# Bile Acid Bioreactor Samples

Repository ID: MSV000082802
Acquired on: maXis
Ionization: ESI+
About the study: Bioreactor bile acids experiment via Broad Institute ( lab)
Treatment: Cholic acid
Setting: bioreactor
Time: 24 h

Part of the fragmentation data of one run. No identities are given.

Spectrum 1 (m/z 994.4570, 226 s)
116.073   8.7
230.114   9.8
233.122   7.3
261.122   35.3
262.129   11.2
358.134   9.4
359.118   9.2
376.186   100.0
377.188   23.6
489.268   24.4
505.199   12.0
506.189   15.9
507.188   7.0
591.276   14.0
601.267   13.0
618.289   23.5
619.275   52.0
620.275   12.7
878.414   7.7
879.388   19.0
880.392   10.7
994.454   42.3

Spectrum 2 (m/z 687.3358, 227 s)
211.144   5.2
212.105   14.7
213.123   42.9
217.081   19.5
229.155   100.0
230.110   6.6
230.160   12.7
245.111   6.8
261.127   6.2
288.112   5.2
341.177   12.9
360.203   5.6
372.189   4.7
385.172   7.5
439.285   4.6
440.248   36.8
441.256   7.7
534.212   9.4
619.290   8.6
646.812   5.3
647.297   5.1
685.371   5.1

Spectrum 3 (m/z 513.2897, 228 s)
120.081   4.3
171.149   21.6
199.144   9.8
209.092   3.0
217.133   3.9
227.102   5.6
245.113   100.0
246.117   11.6
342.180   13.8
343.182   3.0
358.212   4.3
427.270   6.6
455.265   21.1
456.267   5.0
472.290   9.9
486.272   4.2

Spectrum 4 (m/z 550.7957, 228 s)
133.061   3.5
136.075   10.2
155.082   4.8
183.149   4.6
213.087   13.0
217.134   7.6
230.113   100.0
231.115   10.7
235.145   15.5
245.129   6.8
252.137   7.3
263.137   9.4
337.223   21.2
360.190   3.5
365.217   19.8
366.222   4.7
399.198   3.8

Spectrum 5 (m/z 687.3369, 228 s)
116.068   4.6
189.084   6.2
197.130   5.1
212.100   13.4
213.124   25.3
217.084   7.5
229.154   100.0
230.112   13.7
230.160   10.7
231.106   4.6
244.129   7.3
245.134   6.9
288.122   8.4
332.163   5.2
341.188   7.4
342.184   4.1
440.250   39.0
441.175   4.2
441.256   4.9
457.252   6.2
619.277   4.8
685.360   5.7

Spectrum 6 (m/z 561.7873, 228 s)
116.072   4.5
136.076   32.6
155.081   5.0
199.106   4.9
213.089   20.2
215.134   4.1
217.134   25.1
227.100   6.3
229.154   6.9
230.113   100.0
231.120   12.2
232.118   4.3
235.142   45.8
236.152   7.5
244.126   8.0
245.124   14.8
263.138   24.5
337.221   21.7
346.155   4.6
360.195   6.8
365.216   29.0
430.720   4.1

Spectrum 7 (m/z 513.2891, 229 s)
120.081   3.9
171.149   24.2
195.113   3.5
199.144   10.7
209.092   3.8
217.133   4.5
227.103   5.1
245.113   100.0
246.116   11.6
342.181   15.4
343.185   3.3
358.211   4.1
427.270   7.2
455.265   21.4
456.268   6.0
472.290   9.8
473.293   3.1
486.269   4.9

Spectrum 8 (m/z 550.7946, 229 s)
136.075   10.9
155.081   3.7
183.150   5.6
213.086   10.0
217.134   5.7
230.113   100.0
231.117   10.1
235.144   13.4
245.127   5.2
252.133   6.0
263.139   7.1
337.223   20.5
338.225   3.8
365.218   22.4
366.219   3.8
399.204   3.9

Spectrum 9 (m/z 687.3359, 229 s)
212.102   12.0
213.123   7.5
217.082   16.4
229.154   100.0
230.157   15.5
288.119   12.8
343.197   4.9
440.249   35.5
441.253   9.9
472.208   3.5
534.214   4.1
619.269   3.8
647.302   4.1

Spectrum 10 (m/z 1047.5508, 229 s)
230.110   11.6
244.133   4.6
245.109   4.9
284.128   4.0
344.183   4.6
360.197   6.0
428.215   6.2
440.243   4.4
470.273   4.7
482.210   5.3
509.258   4.0
555.289   4.2
647.307   4.0
706.321   4.1
706.795   4.6
722.248   4.4
788.867   4.6
912.206   4.2
925.464   5.1
1034.743   4.6
1045.032   4.7
1047.552   100.0

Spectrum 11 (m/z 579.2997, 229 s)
116.070   9.9
133.059   17.6
136.075   19.0
167.082   16.4
171.154   9.1
181.136   13.6
183.149   10.9
207.116   9.5
212.097   13.6
212.115   14.4
217.131   10.9
219.132   9.0
229.156   100.0
230.113   30.0
230.164   12.5
231.118   13.2
244.143   9.8
245.122   9.5
263.134   12.4
288.124   12.2
407.150   9.8
534.218   11.6

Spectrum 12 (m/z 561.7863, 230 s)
136.077   23.5
137.082   3.5
183.148   8.8
213.089   13.5
217.136   9.9
218.136   4.0
230.113   100.0
231.116   10.4
235.143   36.9
236.146   10.7
244.131   6.4
245.129   14.4
246.140   3.5
263.138   10.8
337.220   19.1
338.218   4.0
342.182   3.7
360.185   7.6
365.221   16.2
366.223   10.1
399.205   4.8
479.265   4.6

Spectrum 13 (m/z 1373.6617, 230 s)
266.098   4.5
326.203   8.3
440.255   18.5
553.328   6.5
848.950   4.7
906.483   4.2
907.401   4.8
934.415   22.1
935.424   8.4
936.413   5.4
1086.539   4.5
1371.107   4.2
1373.659   100.0

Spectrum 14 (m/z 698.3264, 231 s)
189.088   3.9
212.103   15.9
217.081   18.5
229.154   100.0
230.112   3.9
230.156   18.0
244.127   5.2
288.119   24.5
309.145   4.0
343.199   4.2
385.169   4.2
440.250   35.7
441.252   12.9
462.227   5.0
619.265   3.1
619.298   3.4
698.334   3.5

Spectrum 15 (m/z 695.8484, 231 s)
212.101   10.5
217.080   20.8
229.155   100.0
230.116   3.4
230.157   15.3
288.122   12.1
343.194   3.4
423.221   3.6
440.250   35.5
441.254   8.6
553.338   3.0
619.267   6.5
647.307   3.7

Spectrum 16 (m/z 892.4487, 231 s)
170.140   5.2
203.104   5.1
215.136   9.7
229.152   17.8
230.110   13.8
244.129   15.5
247.119   4.9
323.173   15.2
331.164   8.5
345.143   5.1
360.212   5.1
411.200   8.1
415.220   6.4
428.214   100.0
429.221   20.7
430.218   6.6
576.287   7.9
684.345   17.9
698.394   7.5
781.478   8.1
786.306   6.7
892.461   8.0

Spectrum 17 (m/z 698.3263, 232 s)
183.141   6.4
212.103   20.8
213.103   7.1
215.141   10.1
217.086   11.1
218.140   6.4
219.154   6.0
229.153   100.0
230.109   10.9
230.158   19.3
241.081   5.7
244.127   6.6
245.122   10.2
268.129   5.9
288.117   16.7
317.155   7.7
343.187   5.7
344.181   10.2
440.250   23.9
516.209   5.8
619.246   6.9
695.317   8.5

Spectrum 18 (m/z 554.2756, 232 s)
116.071   8.3
133.061   7.1
136.075   18.8
147.077   5.9
183.150   10.1
213.086   16.0
217.133   14.0
229.154   5.9
230.114   100.0
231.119   17.9
235.144   22.1
245.126   9.6
246.131   5.5
252.133   5.9
261.125   6.3
263.137   9.2
264.138   5.4
337.226   11.8
338.221   6.8
365.220   29.0
366.217   6.7
399.212   6.1

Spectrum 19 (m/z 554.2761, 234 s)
116.070   26.0
136.077   19.7
183.147   8.4
211.146   11.2
213.089   11.3
217.132   33.6
229.111   6.2
229.156   17.9
230.113   100.0
231.113   17.9
233.133   12.1
235.141   14.1
245.127   12.7
246.129   7.0
261.120   17.1
263.138   24.7
279.132   9.8
310.211   6.4
337.218   15.3
338.220   8.1
360.192   8.8
365.216   17.5

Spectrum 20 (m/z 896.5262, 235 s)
120.083   10.6
222.123   11.1
244.132   16.7
284.126   11.7
331.165   12.8
341.182   14.6
342.174   12.8
428.221   50.0
429.208   12.0
430.219   9.4
440.248   17.8
455.275   9.5
583.313   14.2
583.344   13.9
653.389   16.4
698.381   100.0
699.390   48.3
700.389   17.8
781.453   38.3
782.462   20.5
783.463   11.8
896.523   39.3

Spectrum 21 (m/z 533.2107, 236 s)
104.052   8.5
126.057   5.5
127.092   4.0
129.099   5.6
146.028   86.2
158.106   4.6
173.080   4.2
183.150   15.4
184.156   5.0
195.074   4.8
201.100   4.3
209.094   6.4
215.138   5.1
217.127   8.3
229.062   24.7
229.154   100.0
230.161   7.9
244.123   4.0
245.132   6.0
255.101   4.0
277.068   23.3
334.097   4.6

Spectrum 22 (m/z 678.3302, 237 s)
185.120   5.9
199.071   10.9
212.102   6.3
213.124   43.7
215.139   9.3
229.155   100.0
230.110   12.3
230.161   14.4
244.132   15.3
245.128   13.5
251.129   7.9
270.108   14.4
326.209   7.7
341.181   22.6
440.244   25.4
441.255   8.0
534.216   7.7
583.246   6.0
647.290   9.8
647.321   9.1
647.359   6.4
678.332   12.3

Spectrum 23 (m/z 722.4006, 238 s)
195.114   7.8
212.107   33.7
212.136   15.5
229.155   61.0
230.114   21.3
230.148   6.8
244.131   11.5
252.096   11.8
314.085   6.8
323.172   25.4
326.197   6.9
331.157   8.7
360.138   6.8
376.182   8.0
428.213   24.5
440.252   56.3
441.248   9.7
486.251   27.5
577.325   11.1
659.334   9.0
719.814   7.5
722.400   100.0

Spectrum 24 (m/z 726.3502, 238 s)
86.098   11.4
167.079   16.8
195.073   9.7
211.140   11.9
212.102   48.7
226.117   10.6
229.155   100.0
230.118   10.1
230.159   8.3
244.129   17.6
251.114   9.0
271.099   10.3
304.135   8.9
331.160   8.5
332.178   8.3
360.187   11.0
397.210   12.3
428.212   16.0
440.255   33.5
722.393   24.7
723.405   37.1
724.413   11.1

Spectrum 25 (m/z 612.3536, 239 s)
176.075   4.6
183.150   6.4
215.139   10.9
217.138   6.7
218.128   4.6
229.159   9.9
231.159   4.4
239.084   11.7
243.131   9.3
244.137   4.4
244.159   6.7
245.120   8.8
259.156   44.5
260.153   14.5
287.150   100.0
288.154   23.7
314.139   5.8
346.157   4.4
366.226   5.1
399.212   4.6
548.155   4.8
610.373   5.1

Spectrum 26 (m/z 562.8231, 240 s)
118.086   10.2
120.082   9.0
171.149   47.1
199.107   37.5
199.144   38.7
200.109   6.3
217.135   6.4
227.103   53.6
228.107   8.8
229.118   14.1
245.115   31.3
247.130   6.1
326.172   15.0
342.180   17.3
344.181   100.0
345.182   15.4
427.267   7.6
455.266   23.2
456.270   6.1
472.291   16.9
486.272   9.9
555.329   10.4

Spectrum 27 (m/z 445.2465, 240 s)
116.071   8.5
120.078   7.1
136.076   100.0
137.080   13.1
155.080   31.2
183.150   11.5
217.133   34.5
218.135   10.6
229.154   86.2
230.156   10.3
235.144   65.3
236.143   6.8
245.129   33.5
252.131   9.6
263.143   13.5
270.148   7.7
286.175   23.1
302.147   8.2
337.217   7.3
371.204   6.6
383.224   30.8
399.199   18.6

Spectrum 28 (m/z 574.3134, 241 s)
171.149   77.1
172.150   16.5
195.112   7.8
199.108   24.7
199.144   71.5
227.102   50.7
229.118   11.6
229.154   13.0
230.116   26.6
245.120   13.5
326.170   9.7
342.180   13.8
344.182   79.3
345.184   17.9
425.211   8.6
426.219   14.7
455.262   17.1
456.270   8.1
472.290   7.9
474.743   100.0
475.245   46.6
475.749   14.3

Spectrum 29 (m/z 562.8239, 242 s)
118.087   15.8
171.149   52.9
172.152   7.1
199.108   34.1
199.144   36.8
227.102   60.0
228.105   7.9
229.118   14.6
245.115   22.9
247.128   9.0
292.166   20.0
326.171   18.5
342.181   24.4
344.181   100.0
345.185   16.0
358.211   7.5
427.270   9.7
455.265   37.8
456.268   10.6
472.291   16.4
486.270   12.1
555.329   12.7

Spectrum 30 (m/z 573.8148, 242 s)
118.085   14.8
171.150   87.6
195.113   15.9
199.108   34.8
199.144   82.3
227.102   64.4
228.106   9.0
229.118   12.6
229.153   13.9
230.109   10.4
245.113   20.4
326.172   14.5
342.179   19.2
344.182   100.0
345.185   27.1
365.218   8.8
426.214   11.3
455.266   19.8
474.745   70.0
475.248   33.3
475.744   9.6
555.337   9.5

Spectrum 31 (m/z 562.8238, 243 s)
118.085   17.8
171.149   58.3
199.107   49.6
199.144   53.6
217.134   8.9
227.103   68.8
228.106   14.0
229.118   15.2
245.114   33.3
247.127   10.0
326.172   16.2
342.180   30.2
343.187   7.0
344.181   100.0
345.182   17.0
358.209   6.4
427.272   9.0
455.264   28.1
456.268   11.9
472.290   17.4
486.268   8.8
555.327   10.5

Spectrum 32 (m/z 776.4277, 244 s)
213.119   3.3
215.141   7.2
229.160   3.3
230.115   12.7
245.114   100.0
246.114   5.9
247.119   4.9
285.085   3.3
303.117   4.0
331.169   8.5
356.150   3.3
472.288   3.6
583.313   8.4
584.331   5.6
624.374   3.9
626.346   6.7
683.382   3.2
707.411   12.1
708.403   6.6
725.412   20.3
726.416   8.6
727.405   4.4

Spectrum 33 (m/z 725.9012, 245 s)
202.116   7.2
215.139   8.0
229.156   7.3
230.109   10.0
244.129   12.2
245.114   100.0
246.113   17.7
296.194   6.0
355.161   8.5
373.171   10.8
428.215   7.6
508.275   8.3
555.311   5.0
583.326   20.6
584.305   4.9
606.348   5.7
624.371   29.4
625.373   11.6
683.388   6.9
723.325   5.7
723.379   6.7
724.374   8.3

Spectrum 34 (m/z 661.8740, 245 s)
199.108   3.1
229.154   6.1
230.113   13.8
245.114   100.0
246.121   9.8
327.212   3.3
356.140   5.4
496.307   11.6
497.311   4.8
583.322   10.5
584.333   4.8

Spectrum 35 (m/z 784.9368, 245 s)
213.124   9.0
215.144   9.8
227.099   5.7
230.113   22.8
245.113   100.0
246.116   14.2
288.101   4.9
326.204   4.6
331.163   15.0
395.152   4.3
458.189   6.1
470.255   4.3
473.269   5.6
496.303   6.4
557.269   4.9
583.331   9.3
584.322   8.0
708.420   6.1
725.419   28.4
726.425   12.6
727.415   4.9
770.389   4.9

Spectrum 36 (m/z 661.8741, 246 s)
245.113   100.0
246.116   12.1
397.243   7.1
455.266   3.0
496.312   10.9
497.314   3.3
583.326   9.5
584.326   6.2

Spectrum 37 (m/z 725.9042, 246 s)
215.140   3.3
230.114   7.2
242.145   4.0
245.113   100.0
246.118   11.8
355.170   4.6
356.148   3.7
373.172   5.0
409.739   3.1
428.213   3.2
525.302   6.9
583.324   11.6
584.328   3.5
606.362   4.3
624.376   11.9
625.380   6.9

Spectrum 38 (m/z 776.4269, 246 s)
101.071   8.3
244.130   5.3
245.113   100.0
246.113   12.9
247.120   6.8
272.157   7.4
315.173   5.3
326.209   6.5
355.167   6.8
373.169   5.2
395.269   6.4
397.236   6.0
428.210   5.7
455.270   5.4
473.278   6.9
496.325   5.0
583.320   16.0
584.313   5.3
707.412   6.5
708.408   5.4
725.418   46.9
726.418   16.5

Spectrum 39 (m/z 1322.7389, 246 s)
230.120   6.2
326.229   6.7
496.309   6.4
668.232   5.5
695.368   6.1
827.410   10.0
827.455   9.1
828.426   12.4
829.445   11.2
977.927   5.6
1028.274   6.1
1078.616   7.0
1085.992   6.4
1187.649   5.5
1208.460   5.6
1265.109   5.5
1322.726   100.0

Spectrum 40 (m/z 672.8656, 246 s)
199.108   3.7
245.114   100.0
246.116   12.9
298.176   5.6
397.242   12.2
473.277   25.7
474.277   12.8
496.316   12.3
497.318   4.1
583.326   8.6
584.324   4.3

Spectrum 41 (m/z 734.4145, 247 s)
136.072   6.5
184.115   9.2
213.085   9.9
213.118   9.7
218.077   7.1
229.153   16.5
245.115   100.0
246.107   6.8
248.112   6.1
330.167   6.0
339.184   6.0
410.242   6.4
456.249   7.6
496.310   8.1
525.301   8.9
583.314   10.3
613.277   6.4
622.343   6.4
624.371   17.7
625.362   8.9
665.324   6.1
732.398   13.9

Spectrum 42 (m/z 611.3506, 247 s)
84.044   3.2
101.069   6.2
173.126   8.6
181.097   4.3
197.129   9.9
201.120   5.2
210.062   3.3
227.102   4.4
245.112   100.0
246.116   19.9
247.121   5.0
296.197   22.0
297.197   3.5
342.172   4.6
355.164   4.8
373.175   3.4
395.260   5.9
455.260   6.7
472.286   3.0
492.315   6.4
583.324   18.4
584.331   4.8

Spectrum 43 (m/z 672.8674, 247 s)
86.095   5.9
199.110   6.1
209.091   3.3
229.154   8.7
245.114   100.0
246.117   17.5
247.120   6.5
296.193   3.9
298.174   4.5
342.189   4.9
369.246   5.5
376.224   6.5
379.230   3.8
397.250   13.8
398.254   3.9
455.265   4.3
473.274   65.7
474.282   17.2
475.279   6.1
496.315   8.8
583.331   13.4
584.313   3.9

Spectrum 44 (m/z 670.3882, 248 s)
149.067   3.9
199.109   7.5
242.149   5.2
245.113   100.0
246.114   19.6
296.202   5.9
298.176   5.6
326.182   3.9
342.178   5.1
342.212   4.1
356.145   4.1
397.242   8.0
455.269   5.7
473.273   76.8
474.275   18.7
475.281   4.4
496.307   13.6
497.306   4.5
583.329   8.8
584.324   3.9
622.018   7.0
623.015   4.8

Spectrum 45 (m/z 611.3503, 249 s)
116.078   6.6
167.115   9.0
184.076   7.2
201.123   13.8
202.124   6.6
211.147   9.8
212.103   7.3
217.128   8.6
227.101   16.7
229.153   7.5
230.116   17.0
244.133   7.8
245.114   100.0
246.111   11.4
264.127   6.3
295.049   6.3
296.195   7.0
342.185   10.6
343.187   10.2
359.194   7.4
395.262   6.4
584.329   8.2

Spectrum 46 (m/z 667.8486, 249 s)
116.071   9.8
120.061   5.9
136.073   5.7
212.098   6.8
229.128   6.5
229.156   10.9
230.117   16.4
244.128   8.2
245.113   19.2
253.152   6.4
341.188   31.7
342.189   8.6
382.243   5.9
383.232   8.6
473.280   100.0
474.295   9.8
542.290   5.7
581.334   6.8
622.026   65.2
623.035   10.2
650.872   6.4
656.336   6.0

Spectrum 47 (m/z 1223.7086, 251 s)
230.113   5.4
395.264   5.6
589.251   5.3
752.462   11.2
753.455   6.1
880.463   5.3
880.517   17.6
926.507   21.7
1011.283   6.8
1074.537   5.4
1191.288   5.6
1221.695   13.7
1223.709   100.0

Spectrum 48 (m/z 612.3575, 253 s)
171.147   18.2
172.152   9.7
199.107   18.0
199.144   98.6
200.115   9.5
200.145   21.1
227.101   36.8
228.109   9.3
229.118   17.5
229.155   10.1
245.113   50.3
247.124   11.7
259.158   19.3
287.153   20.7
296.194   11.7
298.212   32.3
327.178   9.9
344.183   100.0
455.264   17.3
555.337   11.3
583.323   50.4
584.331   13.6

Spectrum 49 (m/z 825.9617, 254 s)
197.126   7.9
213.111   6.2
227.102   16.7
229.156   6.0
244.131   8.9
245.117   7.5
331.164   10.8
344.182   100.0
345.174   6.8
430.222   7.4
455.262   8.3
472.236   7.2
496.325   7.5
584.317   7.8
626.356   10.0
627.347   9.9
707.383   8.0
707.423   9.4
708.394   7.7
709.372   7.5
725.418   60.4
726.423   29.3

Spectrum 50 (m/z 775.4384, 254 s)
227.106   27.2
230.112   21.1
296.203   8.9
326.165   10.0
344.182   100.0
345.186   13.8
395.267   15.9
466.165   5.2
473.287   8.2
474.269   6.1
507.302   5.7
525.307   9.8
526.287   7.1
583.333   12.5
584.320   6.3
606.358   17.2
607.357   11.7
624.370   45.9
625.367   7.6
625.418   5.5
644.002   5.4
650.342   5.2

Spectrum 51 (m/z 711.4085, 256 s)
199.109   5.6
227.103   22.8
228.110   3.3
247.130   5.2
298.176   3.8
344.182   100.0
345.186   13.1
397.244   8.6
472.241   4.9
496.313   15.7
497.317   3.4
583.324   12.0

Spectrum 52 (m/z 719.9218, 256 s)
199.108   9.2
227.103   23.3
298.175   3.4
326.172   4.4
344.182   100.0
345.184   19.6
360.192   3.1
397.246   9.6
496.314   25.6
583.320   9.9
584.326   4.6

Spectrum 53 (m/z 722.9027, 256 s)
199.107   4.8
227.101   20.0
242.153   3.8
245.106   3.1
247.126   3.6
298.177   8.5
344.182   100.0
345.184   16.7
397.247   13.5
398.250   5.9
479.301   3.0
496.312   26.6
497.312   10.5
583.318   7.6
584.322   5.6
722.900   4.4

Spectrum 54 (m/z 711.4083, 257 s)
227.102   25.9
229.112   3.8
230.113   4.4
245.112   5.7
296.194   3.8
298.171   3.3
326.168   4.5
344.181   100.0
345.183   19.7
397.245   10.1
455.263   3.3
468.307   5.3
496.315   17.0
497.324   4.3
583.324   18.7

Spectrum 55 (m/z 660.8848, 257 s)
118.089   6.4
197.126   11.7
199.106   7.6
227.103   42.8
229.118   8.7
229.152   25.9
230.109   8.4
242.149   7.2
245.114   32.7
287.172   6.5
295.181   7.5
297.201   7.6
308.153   6.2
326.173   10.5
344.181   100.0
345.185   31.6
395.261   21.8
396.275   6.1
454.235   7.8
492.330   11.0
506.324   6.3
583.340   11.5

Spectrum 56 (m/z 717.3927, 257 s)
229.158   8.9
245.113   86.7
246.118   7.8
310.144   8.7
344.183   100.0
345.182   30.1
381.206   10.4
395.270   8.9
397.254   6.7
409.211   14.6
455.273   6.4
480.287   14.5
484.306   6.2
496.311   23.3
508.276   39.6
555.324   7.5
583.322   37.8
584.326   12.1
607.346   16.1
608.344   7.5
682.395   9.4
683.395   6.5

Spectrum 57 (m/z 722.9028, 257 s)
86.095   8.2
101.074   5.8
169.132   6.6
199.106   9.2
227.105   16.0
229.115   6.8
229.154   6.0
244.130   11.0
245.114   32.3
247.130   9.5
298.178   10.2
344.180   100.0
345.190   19.6
397.238   15.9
409.204   9.4
480.271   10.6
496.310   22.7
497.309   6.9
508.277   11.0
583.318   16.3
584.293   5.7
584.350   6.6

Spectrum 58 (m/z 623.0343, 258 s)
269.937   4.5
289.943   4.2
291.942   3.9
331.955   10.0
351.962   8.0
373.962   3.7
393.970   17.1
395.966   4.7
413.977   13.0
415.972   12.5
455.987   18.3
457.983   5.5
475.995   19.4
477.989   37.8
478.985   5.9
540.006   86.5
541.005   10.9
558.017   30.4
623.032   100.0

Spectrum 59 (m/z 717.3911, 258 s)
227.104   5.2
229.156   11.0
245.114   100.0
246.119   15.8
268.201   6.3
296.196   5.7
310.141   7.6
344.182   10.2
381.213   10.7
409.209   26.5
410.206   12.2
440.246   7.3
455.261   6.1
480.274   11.2
508.278   51.0
509.279   16.9
579.349   5.7
583.326   43.1
584.324   10.6
585.317   6.4
607.346   36.7
608.349   8.9

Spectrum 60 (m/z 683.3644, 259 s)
86.095   11.6
133.062   5.4
197.131   3.6
211.153   4.0
212.105   4.2
215.141   4.9
229.111   3.7
229.154   5.7
230.112   100.0
231.116   6.0
244.128   4.8
245.114   5.7
263.136   6.0
313.168   3.8
329.176   3.5
342.192   5.0
355.190   16.9
356.191   4.1
360.197   5.1
398.272   3.5
616.285   3.8
622.031   4.6

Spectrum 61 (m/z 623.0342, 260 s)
287.947   3.6
289.942   5.6
291.936   4.3
329.960   3.9
331.954   9.8
333.952   3.8
351.963   7.5
353.958   5.0
393.970   21.0
395.965   4.1
413.977   13.8
415.972   13.6
455.987   19.4
457.985   4.5
475.995   22.0
477.990   40.8
478.990   5.0
540.006   97.9
541.008   10.5
558.018   30.4
559.025   3.8
623.032   100.0

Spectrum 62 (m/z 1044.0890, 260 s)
110.034   4.5
245.113   100.0
246.119   9.3
308.201   3.5
325.194   4.1
356.143   4.2
373.171   21.1
455.267   4.0
486.239   4.3
487.259   4.6
583.338   9.5
683.398   4.7
764.439   4.7
782.074   4.0
827.430   32.3
828.431   13.0
829.422   4.0
843.787   3.7
891.101   4.3

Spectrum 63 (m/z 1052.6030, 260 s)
200.146   3.0
205.101   3.4
230.111   3.4
245.114   100.0
246.111   9.5
325.177   3.7
373.171   7.5
374.164   3.2
471.044   3.4
486.268   4.9
584.328   3.3
681.381   3.3
809.456   5.2
812.597   3.3
827.423   24.6
828.437   17.4
921.546   3.3
926.490   3.6
1043.567   3.3
1045.073   5.0
1046.153   3.5
1049.169   3.1
